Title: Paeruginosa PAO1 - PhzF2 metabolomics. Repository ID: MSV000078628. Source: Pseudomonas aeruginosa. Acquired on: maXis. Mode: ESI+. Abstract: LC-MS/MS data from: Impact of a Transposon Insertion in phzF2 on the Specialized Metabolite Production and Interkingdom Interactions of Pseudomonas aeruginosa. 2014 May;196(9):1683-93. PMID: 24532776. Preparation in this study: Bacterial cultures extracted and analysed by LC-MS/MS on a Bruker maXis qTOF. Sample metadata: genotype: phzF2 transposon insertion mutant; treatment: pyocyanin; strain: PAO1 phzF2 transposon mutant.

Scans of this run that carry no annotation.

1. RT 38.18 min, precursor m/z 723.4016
158.9661 207
242.9240 118
251.0532 111
413.2752 121
473.2176 96
525.2307 999
526.2365 535
527.2408 111
553.2581 328
723.3918 592

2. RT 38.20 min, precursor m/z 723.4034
158.9645 164
200.9527 113
226.9537 172
251.0529 102
362.9245 102
525.2300 999
526.2308 312
527.2328 100
553.2563 159
685.4514 121

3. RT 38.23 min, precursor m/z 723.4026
226.9515 154
265.9619 91
343.2065 54
362.9217 98
525.2257 999
526.2296 196
527.2332 77
553.2659 147
685.4388 65
723.3927 233

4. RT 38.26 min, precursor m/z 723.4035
226.9504 160
244.9940 74
465.3498 71
505.3032 65
525.2260 999
526.2277 116
527.2316 65
528.2440 80
553.2531 74
685.4286 83

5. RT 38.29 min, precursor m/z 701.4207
158.9642 230
226.9515 999
294.9401 218
315.1019 172
355.0722 101
362.9261 199
371.1003 75
409.2921 222
430.9115 153
503.2521 167

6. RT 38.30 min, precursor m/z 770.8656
90.9766 54
158.9666 64
195.0026 129
226.9520 999
294.9414 254
362.9269 387
363.9337 52
364.9331 54
430.9131 279
498.8979 118

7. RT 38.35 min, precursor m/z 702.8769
158.9646 178
226.9516 999
227.9557 66
294.9378 172
299.0624 63
355.0677 92
362.9272 272
429.0971 51
430.9177 102
498.9092 51

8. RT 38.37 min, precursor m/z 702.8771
158.9631 205
226.9519 999
294.9371 183
301.0511 44
313.2153 44
355.0703 59
362.9256 244
371.0989 44
372.1061 50
430.9126 82

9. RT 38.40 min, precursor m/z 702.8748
158.9631 187
223.0647 51
226.9515 999
227.9535 87
228.9513 76
294.9410 226
355.0688 90
362.9272 362
430.9165 138
498.9230 45

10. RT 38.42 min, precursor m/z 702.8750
158.9654 179
223.0621 56
226.9527 999
227.9569 91
239.0871 35
294.9407 136
299.0652 37
355.0703 80
362.9290 218
430.9141 82

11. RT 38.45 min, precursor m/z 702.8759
158.9642 125
223.0649 55
226.9521 999
227.9586 39
294.9390 74
355.0709 47
362.9252 177
363.9284 34
372.1035 33
430.9183 42

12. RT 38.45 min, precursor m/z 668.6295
158.9618 95
226.9505 183
283.2632 988
284.2657 215
285.2665 34
294.9326 26
311.2947 999
312.2986 230
313.3010 31
362.9266 49

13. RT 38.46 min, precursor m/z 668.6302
158.9649 53
226.9504 167
283.2645 999
284.2664 261
285.2717 35
294.9376 41
311.2943 980
312.2986 317
313.3020 44
362.9290 59

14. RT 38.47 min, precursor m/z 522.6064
105.0296 513
122.0958 513
177.0904 999
178.0980 675
268.3026 702
270.3123 891
271.3171 540
310.2393 621
316.1862 784
520.0986 621

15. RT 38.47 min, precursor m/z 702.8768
158.9638 214
226.9514 999
227.9565 84
294.9391 160
295.9429 92
355.0717 117
356.0706 57
359.0314 53
362.9275 195
430.9151 154

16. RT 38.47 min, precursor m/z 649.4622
115.0854 999
141.0642 355
242.9192 222
333.2909 311
351.3013 777
353.2888 325
369.3150 481
395.3251 370
396.3390 274
397.3264 244

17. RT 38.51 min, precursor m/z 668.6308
158.9642 30
226.9526 83
283.2637 835
284.2664 166
285.2686 28
294.9394 18
311.2948 999
312.2975 220
313.3018 27
362.9269 36

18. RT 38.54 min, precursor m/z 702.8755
158.9652 108
226.9519 999
294.9381 158
355.0714 120
362.9283 280
363.9301 57
430.9145 117
699.3554 55
700.3636 47
701.3489 108

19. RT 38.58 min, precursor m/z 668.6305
158.9646 22
226.9518 116
283.2639 898
284.2668 183
285.2695 24
311.2957 999
312.2989 257
313.3028 48
362.9249 39
430.9122 22

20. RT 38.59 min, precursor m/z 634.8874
158.9638 230
226.9523 999
227.9575 52
228.9537 37
283.2668 144
284.2639 44
294.9395 114
296.9886 46
311.2942 53
362.9212 100

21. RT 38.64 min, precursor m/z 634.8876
158.9647 266
226.9524 999
226.9865 31
227.9568 40
283.2636 244
294.9407 107
311.2958 130
362.9293 81
430.9182 39
633.1582 43

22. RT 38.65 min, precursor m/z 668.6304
121.0171 37
158.9630 31
226.9512 139
283.2638 999
284.2654 230
311.2937 886
312.2955 244
362.9275 40
391.2997 41
665.5614 31

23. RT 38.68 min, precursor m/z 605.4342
197.9864 500
200.9504 804
226.9521 999
242.9238 543
265.9616 913
289.1043 587
355.0785 695
399.1650 521
490.3003 543
603.3658 521

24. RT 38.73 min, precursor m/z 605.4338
128.9532 619
129.9919 666
149.0405 476
176.9723 500
197.9704 547
200.9508 999
226.9545 999
363.9336 500
390.2667 523
603.5602 500

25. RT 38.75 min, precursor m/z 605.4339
128.9516 666
193.1123 618
198.9627 618
200.9506 999
226.9512 880
233.1092 642
265.9571 761
286.9850 500
543.5823 500
562.5948 500

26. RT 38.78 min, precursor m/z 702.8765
158.9640 166
226.9511 999
227.9558 110
228.9561 56
294.9352 123
355.0708 117
356.0689 56
362.9256 135
430.9098 131
700.5422 39

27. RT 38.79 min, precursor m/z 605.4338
158.9679 274
197.9762 315
200.9560 848
226.9545 999
233.1098 534
264.9267 547
265.9647 479
299.0569 274
601.4830 274
603.3768 397

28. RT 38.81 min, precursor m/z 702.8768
90.9761 44
158.9654 132
226.9523 999
281.0555 50
294.9384 161
355.0742 64
359.0251 42
362.9283 224
430.9125 55
498.9015 75

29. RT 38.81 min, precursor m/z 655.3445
111.1167 362
115.0884 585
119.0223 379
145.0711 500
226.9529 999
270.9794 396
413.3498 430
430.9070 568
653.3478 568
653.4259 637

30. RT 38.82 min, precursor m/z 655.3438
158.9637 121
176.0661 71
226.9532 120
336.9196 43
359.3053 47
377.3171 43
378.3176 52
379.3106 54
404.9109 47
655.3348 999
